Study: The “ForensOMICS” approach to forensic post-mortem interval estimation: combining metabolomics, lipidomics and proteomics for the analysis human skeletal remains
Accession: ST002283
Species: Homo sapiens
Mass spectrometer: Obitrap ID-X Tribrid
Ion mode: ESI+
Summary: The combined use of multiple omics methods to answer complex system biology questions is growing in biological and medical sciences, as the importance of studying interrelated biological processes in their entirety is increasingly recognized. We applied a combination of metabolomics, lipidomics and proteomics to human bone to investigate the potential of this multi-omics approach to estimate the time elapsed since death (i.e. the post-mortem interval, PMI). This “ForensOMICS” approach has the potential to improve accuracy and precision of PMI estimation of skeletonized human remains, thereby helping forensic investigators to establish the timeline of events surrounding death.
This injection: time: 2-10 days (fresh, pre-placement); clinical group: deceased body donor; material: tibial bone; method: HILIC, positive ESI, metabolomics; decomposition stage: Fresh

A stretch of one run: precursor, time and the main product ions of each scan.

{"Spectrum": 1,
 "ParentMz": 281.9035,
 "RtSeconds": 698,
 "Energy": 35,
 "x": [57.6987,61.4386,83.6890,90.9762,103.2863,112.1340,116.8239,173.4560,173.4636,178.3370],
 "height": [43.0,47.3,44.1,60.4,49.3,47.1,47.1,61.0,100.0,38.8]}

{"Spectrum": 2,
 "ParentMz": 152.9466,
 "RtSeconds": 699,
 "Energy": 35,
 "x": [51.2716,51.4741,70.7795,78.1927,92.9134,129.2357],
 "height": [79.0,82.6,82.2,100.0,86.3,91.8]}

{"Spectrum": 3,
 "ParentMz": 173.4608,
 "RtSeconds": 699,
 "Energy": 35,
 "x": [53.1222,54.1857,62.3773,77.0619,80.3012,88.7831,91.4820,102.5238,110.0808,119.7157,128.1331,150.5649,173.4586],
 "height": [12.9,18.2,13.8,16.2,17.4,14.6,14.8,14.7,14.9,18.1,15.4,15.1,100.0]}

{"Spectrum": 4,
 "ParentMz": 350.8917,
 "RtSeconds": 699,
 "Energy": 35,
 "x": [73.9630,109.0228,176.9346,182.1119,229.9930,249.0601,332.9309,348.4003],
 "height": [80.0,82.3,86.8,92.8,87.2,85.7,91.4,100.0]}

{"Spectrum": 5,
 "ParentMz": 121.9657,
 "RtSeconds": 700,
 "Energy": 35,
 "x": [56.0490,62.0231,63.9110,93.0567],
 "height": [60.6,63.8,72.7,100.0]}

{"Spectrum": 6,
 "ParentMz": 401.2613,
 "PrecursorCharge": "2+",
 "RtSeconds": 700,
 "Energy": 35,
 "x": [104.8814,113.7134,122.3730,122.7239,134.1212,151.7501,157.9216,173.4566,173.4642,175.7007,190.1533,191.6195,211.5462,232.3305,300.0494,350.6264,432.5977,707.6379],
 "height": [32.2,35.3,30.2,28.6,33.0,36.7,36.8,71.5,100.0,39.1,44.2,42.2,45.1,40.4,40.8,41.6,50.3,58.4]}

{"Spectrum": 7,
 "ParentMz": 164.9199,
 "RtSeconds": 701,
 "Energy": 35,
 "x": [52.7019,52.8528,55.9020,57.1946,62.5620,64.0194,107.5100,129.6098,138.7949,144.7394,164.9199],
 "height": [49.9,53.6,48.8,54.8,52.6,57.1,68.2,63.9,55.1,54.2,100.0]}

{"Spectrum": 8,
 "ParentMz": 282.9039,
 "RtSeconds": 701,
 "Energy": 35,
 "x": [89.0592,133.0856,147.8376,162.8076,239.9272],
 "height": [100.0,31.0,25.1,30.6,32.9]}

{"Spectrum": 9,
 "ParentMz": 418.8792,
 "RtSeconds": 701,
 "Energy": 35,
 "x": [71.0851,90.9762,134.1702,149.0226,185.2191,237.8644,282.9041,383.0453],
 "height": [31.8,23.8,21.7,100.0,19.5,21.3,31.9,24.6]}

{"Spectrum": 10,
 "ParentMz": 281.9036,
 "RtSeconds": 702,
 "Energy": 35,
 "x": [64.9832,90.9762,99.0870,102.0939,109.1097,233.0849],
 "height": [62.4,100.0,67.3,67.1,68.6,68.7]}

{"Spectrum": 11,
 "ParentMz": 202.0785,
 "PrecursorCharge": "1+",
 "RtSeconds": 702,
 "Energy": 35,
 "x": [100.9196,186.9305,194.1387,202.0767],
 "height": [2.9,3.1,3.2,100.0]}

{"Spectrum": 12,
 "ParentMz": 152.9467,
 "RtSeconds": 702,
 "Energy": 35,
 "x": [50.7185,50.9048,59.7280,70.5051,84.5655,86.8272,96.3540,126.0538,141.9762],
 "height": [80.4,79.0,75.8,82.7,76.4,86.2,84.4,92.6,100.0]}

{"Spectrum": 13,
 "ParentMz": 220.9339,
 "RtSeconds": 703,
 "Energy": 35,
 "x": [54.1236,54.6354,79.7029,80.5809,90.9761,97.8937,100.2315,139.7259,144.2604,173.4574,173.4652,215.9288],
 "height": [13.0,13.8,14.7,12.9,100.0,14.1,13.2,15.4,14.3,33.3,24.9,15.1]}

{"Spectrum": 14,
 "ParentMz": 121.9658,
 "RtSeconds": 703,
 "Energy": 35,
 "x": [62.9285,80.0491,93.0569],
 "height": [51.9,58.4,100.0]}

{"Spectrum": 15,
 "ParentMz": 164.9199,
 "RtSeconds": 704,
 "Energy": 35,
 "x": [55.3147,56.3454,72.3402,72.6242,74.7483,85.9641,104.7261],
 "height": [80.6,90.0,91.4,95.2,89.7,100.0,85.3]}

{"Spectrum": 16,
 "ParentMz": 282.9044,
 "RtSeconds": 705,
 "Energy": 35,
 "x": [89.0591,114.9607,121.0643,241.9493],
 "height": [100.0,31.1,52.0,28.3]}

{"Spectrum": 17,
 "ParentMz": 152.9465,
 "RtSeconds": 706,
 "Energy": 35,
 "x": [51.7689,52.6979,59.1724,62.2075,62.6056,65.6282,71.2973,73.6090,82.1308,85.4682,95.1518,108.0438,112.7907,141.7588,144.7421],
 "height": [54.1,60.9,53.2,61.0,60.4,54.7,58.5,61.3,64.8,58.6,57.2,100.0,61.5,58.3,55.2]}

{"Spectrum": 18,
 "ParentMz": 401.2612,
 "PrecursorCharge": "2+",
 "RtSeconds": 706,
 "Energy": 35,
 "x": [89.0592,93.0441,104.3932,105.3994,110.3181,128.7354,151.1458,154.0737,158.9941,169.2135,169.5854,173.4608,203.1135,241.0693,274.2383,278.2269,650.1870,704.8105],
 "height": [16.4,15.3,14.9,14.5,15.9,18.2,21.0,18.5,18.7,19.6,18.6,100.0,20.1,23.7,21.9,22.9,25.0,22.9]}

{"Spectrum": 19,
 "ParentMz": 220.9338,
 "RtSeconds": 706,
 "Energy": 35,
 "x": [78.0320,90.9762,149.0221,152.0466],
 "height": [13.7,100.0,13.9,14.4]}

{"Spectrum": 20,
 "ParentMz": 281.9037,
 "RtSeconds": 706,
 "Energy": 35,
 "x": [89.1225,90.9761,108.9443,267.3133],
 "height": [57.6,100.0,52.3,67.4]}

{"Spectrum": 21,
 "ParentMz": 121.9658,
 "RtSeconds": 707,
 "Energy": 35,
 "x": [56.7923,60.6657,62.9288,80.0491,109.7605,113.6620],
 "height": [86.5,87.9,84.3,91.6,100.0,95.0]}

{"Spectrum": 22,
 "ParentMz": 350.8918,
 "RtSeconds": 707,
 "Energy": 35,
 "x": [90.9762,162.1919,188.0979,258.8963],
 "height": [100.0,61.1,71.5,68.5]}

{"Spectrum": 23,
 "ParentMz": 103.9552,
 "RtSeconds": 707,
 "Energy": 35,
 "x": [52.8134,58.0647,58.2718,93.8792],
 "height": [30.2,100.0,33.3,36.3]}

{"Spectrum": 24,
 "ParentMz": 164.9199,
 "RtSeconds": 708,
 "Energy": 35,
 "x": [78.0294,97.1173,110.0716,119.0712,137.8780,164.9199],
 "height": [41.0,41.3,47.9,46.6,43.1,100.0]}

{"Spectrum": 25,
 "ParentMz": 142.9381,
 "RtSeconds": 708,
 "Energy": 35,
 "x": [55.0539,60.0280,93.9748,107.8451],
 "height": [100.0,82.4,75.5,82.6]}

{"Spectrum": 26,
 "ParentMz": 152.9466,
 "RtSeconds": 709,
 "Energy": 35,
 "x": [62.9072,70.9604,98.9693,107.0004,108.0439],
 "height": [100.0,86.3,99.4,100.0,99.9]}

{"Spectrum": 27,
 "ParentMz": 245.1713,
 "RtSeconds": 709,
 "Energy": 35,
 "x": [67.8952,70.0646,88.9607,98.0596,115.0857,137.8423,157.9700,164.2031,166.8623,188.1394,211.1181,245.1707],
 "height": [44.8,84.1,48.1,62.2,65.4,41.9,46.2,43.0,47.5,41.6,88.5,100.0]}

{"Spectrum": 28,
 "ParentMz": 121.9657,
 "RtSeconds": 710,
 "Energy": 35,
 "x": [80.9155,93.0568,94.0648],
 "height": [65.3,100.0,86.1]}

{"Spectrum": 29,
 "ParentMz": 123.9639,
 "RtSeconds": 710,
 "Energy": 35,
 "x": [59.7099,70.6466,105.9208],
 "height": [90.3,99.9,100.0]}

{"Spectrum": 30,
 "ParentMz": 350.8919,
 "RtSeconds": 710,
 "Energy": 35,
 "x": [66.8861,77.0594,87.1215,90.9763,151.0783,234.7423,251.2565,337.9463],
 "height": [64.1,71.6,79.4,97.8,100.0,89.3,72.8,85.2]}

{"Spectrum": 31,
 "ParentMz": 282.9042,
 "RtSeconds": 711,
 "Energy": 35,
 "x": [66.7821,79.5327,81.7112,82.4152,89.0593,100.2767,110.3034,119.9633,173.4563,173.4650,242.4262,255.6008],
 "height": [26.5,26.8,36.3,32.7,100.0,29.9,35.9,31.5,79.8,82.9,32.3,30.9]}

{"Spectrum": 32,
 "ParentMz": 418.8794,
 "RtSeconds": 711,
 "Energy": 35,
 "x": [71.0851,80.0400,90.9503,90.9759,149.0227,169.0900,282.9051],
 "height": [20.9,21.3,21.9,23.8,100.0,28.1,27.4]}

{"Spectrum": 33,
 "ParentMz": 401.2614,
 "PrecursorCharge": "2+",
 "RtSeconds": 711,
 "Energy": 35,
 "x": [89.0591,135.7051,141.8647,147.3209,147.3465,147.3557,147.3636,147.3719,147.3813,173.4629,226.1309,245.4110,352.5512,426.1846,479.9064,510.6137,630.1426,747.8798],
 "height": [51.4,37.5,40.5,37.3,53.5,76.9,100.0,51.6,51.6,81.5,46.5,45.8,50.0,49.4,52.2,54.6,53.1,59.5]}

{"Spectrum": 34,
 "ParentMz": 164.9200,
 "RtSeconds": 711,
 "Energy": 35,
 "x": [55.9232,82.0642,111.8903,117.1275],
 "height": [100.0,71.4,67.4,68.8]}

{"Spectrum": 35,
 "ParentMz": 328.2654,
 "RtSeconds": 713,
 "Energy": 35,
 "x": [70.0724,75.0256,89.0593,93.0363,98.9836,117.0720,146.0237,158.8544,180.9061,223.8787,236.0955,283.1752,285.2832,286.2207,304.2292],
 "height": [13.0,19.8,16.2,25.2,100.0,16.4,13.1,12.1,10.7,11.9,10.9,14.4,13.4,13.5,19.3]}

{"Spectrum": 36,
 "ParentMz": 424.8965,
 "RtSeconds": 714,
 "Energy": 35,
 "x": [90.9761,92.0005,158.0022,220.9335,239.1474,261.7553,288.9206],
 "height": [98.6,28.0,26.3,100.0,34.0,27.8,66.2]}

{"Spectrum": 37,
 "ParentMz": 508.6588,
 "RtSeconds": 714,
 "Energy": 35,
 "x": [89.0593,133.0853,146.1945,168.0311,267.8177,394.8767,458.7385,464.2116],
 "height": [100.0,66.2,51.2,45.9,48.6,49.0,49.6,47.1]}

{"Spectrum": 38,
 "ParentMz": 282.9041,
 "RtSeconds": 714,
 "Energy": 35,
 "x": [86.8992,89.0592,95.9278,105.0901,107.0964,109.0320,114.9607,133.0854,165.9041,215.2189],
 "height": [28.9,100.0,30.5,31.7,30.9,32.2,31.7,33.6,32.9,32.2]}

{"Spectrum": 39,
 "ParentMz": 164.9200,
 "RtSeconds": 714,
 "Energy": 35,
 "x": [62.9813,73.0559,116.0612,121.0038,146.0799,164.9198],
 "height": [100.0,57.1,66.9,67.3,59.1,93.9]}

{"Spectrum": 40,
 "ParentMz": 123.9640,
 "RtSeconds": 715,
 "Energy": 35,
 "x": [58.0881,59.9442,112.0390],
 "height": [97.5,86.8,100.0]}

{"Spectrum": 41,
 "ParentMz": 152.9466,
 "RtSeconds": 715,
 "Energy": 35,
 "x": [55.0208,64.9157,80.0491,92.9653,93.0695,108.0438,122.0465,131.8633],
 "height": [73.9,74.2,100.0,96.3,82.8,93.2,90.8,98.6]}

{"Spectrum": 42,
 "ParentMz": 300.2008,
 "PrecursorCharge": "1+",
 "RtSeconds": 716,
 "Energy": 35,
 "x": [57.8953,70.0649,114.1432,115.0857,179.1485,259.7560],
 "height": [82.1,86.5,100.0,90.2,85.3,94.6]}

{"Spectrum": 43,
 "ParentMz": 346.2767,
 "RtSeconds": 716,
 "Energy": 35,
 "x": [75.0256,75.0369,80.9475,87.1216,93.0362,116.0520,117.0724,139.9067,268.8724,286.2170,304.2289,326.8238],
 "height": [77.6,26.0,28.9,23.7,100.0,24.5,58.6,22.8,23.5,25.0,76.3,24.2]}

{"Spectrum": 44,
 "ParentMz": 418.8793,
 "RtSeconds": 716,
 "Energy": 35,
 "x": [71.0852,100.9813,149.0225,182.8480,220.9323,282.9039,328.0187],
 "height": [24.2,23.3,100.0,19.6,22.3,30.8,21.4]}

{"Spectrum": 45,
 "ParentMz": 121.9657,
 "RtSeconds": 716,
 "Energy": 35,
 "x": [50.7380,51.3287,74.5417,85.4039,85.4143,94.0646,102.7061,109.1738,115.3708,120.2359],
 "height": [62.7,58.9,67.7,69.3,61.6,100.0,69.5,65.4,69.8,62.3]}

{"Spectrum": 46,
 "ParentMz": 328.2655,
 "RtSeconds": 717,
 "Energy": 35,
 "x": [73.0281,75.0257,93.0360,98.9837,239.2755,275.3033,283.1746],
 "height": [13.9,31.6,30.2,100.0,15.1,16.5,16.7]}

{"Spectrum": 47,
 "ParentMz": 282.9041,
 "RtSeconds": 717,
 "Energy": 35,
 "x": [57.9416,89.0592,89.9757,175.1046,194.8092,229.2378],
 "height": [34.1,100.0,31.7,35.9,34.0,32.2]}

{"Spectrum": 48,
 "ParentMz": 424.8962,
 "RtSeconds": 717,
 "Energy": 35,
 "x": [65.1488,67.4306,90.9762,97.4206,108.2490,119.0561,135.7312,137.6558,147.2945,147.3294,147.3462,147.3567,147.3650,147.3735,173.4577,173.4651,186.7611,220.9334],
 "height": [38.7,35.7,100.0,49.9,47.5,42.2,46.0,43.6,42.3,46.6,60.6,93.7,77.6,57.2,63.2,78.2,48.8,82.1]}

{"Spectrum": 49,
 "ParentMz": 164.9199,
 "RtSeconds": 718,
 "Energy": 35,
 "x": [67.9972,106.1410,106.1452,164.9201],
 "height": [66.9,79.9,88.1,100.0]}

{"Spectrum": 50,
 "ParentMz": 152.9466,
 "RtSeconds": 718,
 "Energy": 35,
 "x": [51.0223,80.0493,108.0436,126.0543],
 "height": [100.0,92.6,93.6,81.9]}

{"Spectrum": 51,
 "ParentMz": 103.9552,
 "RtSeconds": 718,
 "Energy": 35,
 "x": [58.0410,58.0648,60.0806,62.9287],
 "height": [42.5,97.5,57.4,100.0]}

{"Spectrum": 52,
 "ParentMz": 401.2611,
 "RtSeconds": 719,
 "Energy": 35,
 "x": [67.0940,74.0800,89.0592,90.8862,133.0853,177.1107,236.1302,295.3022,312.1682,379.8159],
 "height": [60.4,73.9,100.0,65.8,86.8,76.8,73.1,61.7,66.7,66.5]}

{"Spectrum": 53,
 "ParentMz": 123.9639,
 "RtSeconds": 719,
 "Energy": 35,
 "x": [77.0647,96.0442,96.9251,100.0866],
 "height": [87.4,100.0,63.8,61.4]}

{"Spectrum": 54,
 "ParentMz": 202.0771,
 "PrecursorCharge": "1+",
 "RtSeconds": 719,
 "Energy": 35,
 "x": [58.0648,62.9613,86.0960,108.9419,202.0769],
 "height": [11.1,3.8,13.4,4.1,100.0]}

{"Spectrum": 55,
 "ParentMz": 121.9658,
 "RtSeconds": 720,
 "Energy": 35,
 "x": [62.9287,63.4010,71.3254,81.1658,93.0570],
 "height": [82.7,61.1,58.1,63.3,100.0]}

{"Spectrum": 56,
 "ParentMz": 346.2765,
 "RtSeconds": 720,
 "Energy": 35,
 "x": [75.0257,80.9475,93.0362,117.0725,170.8634,190.9561,234.1938,273.2952,304.2296,308.6880],
 "height": [56.2,24.8,100.0,29.4,18.2,17.0,17.4,16.3,98.7,19.7]}

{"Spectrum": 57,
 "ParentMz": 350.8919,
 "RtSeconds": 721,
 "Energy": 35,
 "x": [81.9150,89.0592,90.9763,110.0307,125.0354,132.0453,132.0984,147.8105,198.7724,256.2096,268.7397],
 "height": [53.7,67.2,100.0,45.9,46.2,53.6,57.4,51.1,56.9,47.5,49.3]}

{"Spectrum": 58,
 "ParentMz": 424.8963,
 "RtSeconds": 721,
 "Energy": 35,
 "x": [68.8995,80.9750,90.9761,220.9336,265.2553,288.9207,323.9872,335.3572],
 "height": [29.3,33.3,100.0,64.4,29.4,51.2,34.0,29.6]}

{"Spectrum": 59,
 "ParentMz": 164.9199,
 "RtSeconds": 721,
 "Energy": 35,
 "x": [50.8659,56.0688,56.4139,57.3656,58.4734,64.7962,107.1568,112.0041,112.2412,164.9195],
 "height": [54.0,54.7,62.5,55.8,52.5,58.3,54.2,51.5,57.5,100.0]}

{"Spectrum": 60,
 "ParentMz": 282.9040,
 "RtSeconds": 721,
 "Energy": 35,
 "x": [89.0592,121.0643,133.0855,134.0951,218.2048],
 "height": [100.0,30.9,26.8,27.8,36.8]}

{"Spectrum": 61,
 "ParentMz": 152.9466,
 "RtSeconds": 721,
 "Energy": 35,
 "x": [74.9866,88.9829,108.0436,111.8563,120.0024,133.0805],
 "height": [53.4,53.0,100.0,60.2,59.3,53.4]}

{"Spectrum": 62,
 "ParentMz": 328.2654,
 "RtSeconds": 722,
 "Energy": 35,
 "x": [75.0257,89.0592,93.0361,94.8862,98.9836,117.0726],
 "height": [25.3,19.1,25.3,13.7,100.0,30.0]}

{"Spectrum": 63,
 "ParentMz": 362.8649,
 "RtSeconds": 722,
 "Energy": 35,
 "x": [67.9147,90.9763,124.0297,164.9195,206.0321,253.7625,294.8755],
 "height": [30.2,32.7,29.0,100.0,25.9,33.5,38.9]}

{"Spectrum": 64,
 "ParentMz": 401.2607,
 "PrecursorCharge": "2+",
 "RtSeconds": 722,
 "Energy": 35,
 "x": [90.4532,106.4264,122.5350,127.5699,133.0856,136.5029,142.5884,147.3403,147.3499,147.3597,147.3693,147.3788,164.0591,173.4609,218.1774,384.0714,455.0009,535.5825],
 "height": [20.7,21.2,25.3,28.6,27.2,26.1,35.0,44.9,43.7,59.5,41.9,54.4,37.8,100.0,31.8,37.4,37.3,48.4]}

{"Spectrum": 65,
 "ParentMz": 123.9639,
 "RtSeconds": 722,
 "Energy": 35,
 "x": [68.8869,70.0315,102.0934,115.0829],
 "height": [67.3,100.0,83.6,94.6]}

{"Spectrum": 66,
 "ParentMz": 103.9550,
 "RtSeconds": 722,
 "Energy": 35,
 "x": [58.0649,60.0804,62.9287,97.9245],
 "height": [100.0,51.5,62.0,46.4]}

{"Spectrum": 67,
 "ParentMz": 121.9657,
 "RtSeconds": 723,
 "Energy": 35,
 "x": [62.9285,80.0492,86.1116,93.0567,94.0646],
 "height": [56.6,58.3,47.6,53.7,100.0]}

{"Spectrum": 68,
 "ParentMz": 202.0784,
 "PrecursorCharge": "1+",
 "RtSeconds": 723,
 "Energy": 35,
 "x": [58.0647,86.0961,118.9176,178.0775,202.0769],
 "height": [6.4,8.4,3.0,3.3,100.0]}

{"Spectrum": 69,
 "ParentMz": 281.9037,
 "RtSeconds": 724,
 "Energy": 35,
 "x": [87.0436,133.9194,164.2085],
 "height": [100.0,78.2,78.5]}

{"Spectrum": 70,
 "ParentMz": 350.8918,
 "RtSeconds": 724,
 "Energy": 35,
 "x": [88.8788,90.9761,108.0743,131.9766,168.0486,249.1265,331.1763],
 "height": [41.6,100.0,42.1,43.7,40.6,42.3,46.0]}

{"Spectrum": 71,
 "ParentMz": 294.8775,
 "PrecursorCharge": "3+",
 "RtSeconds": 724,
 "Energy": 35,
 "x": [147.3377,147.3465,147.3559,147.3648,147.3741,147.3911,164.9194,173.4619,197.7928,221.2340,277.2149,277.4405,296.5425,344.1438,356.9772,522.8799,714.1225,725.5966],
 "height": [34.9,36.5,48.3,41.0,32.9,21.3,100.0,62.6,22.6,27.4,26.7,24.8,24.3,25.5,32.0,27.7,29.2,29.3]}

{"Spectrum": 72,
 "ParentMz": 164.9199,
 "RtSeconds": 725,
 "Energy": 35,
 "x": [58.0856,63.0703,95.9271,164.9198],
 "height": [74.7,77.6,74.1,100.0]}

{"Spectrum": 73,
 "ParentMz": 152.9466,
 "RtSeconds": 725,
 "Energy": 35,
 "x": [50.0817,52.2822,60.1913,61.9485,71.5565,73.7526,81.3664,82.6253,89.7350,95.5666,103.7408,108.0436,119.7791,145.7050,146.5891],
 "height": [75.6,77.6,81.3,69.1,72.3,79.6,68.7,66.1,80.2,70.4,85.3,100.0,82.6,82.9,78.0]}

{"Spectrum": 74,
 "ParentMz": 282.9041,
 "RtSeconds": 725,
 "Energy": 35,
 "x": [68.9132,89.0592,129.0004,139.1151,165.8237],
 "height": [26.7,100.0,32.0,28.9,32.1]}
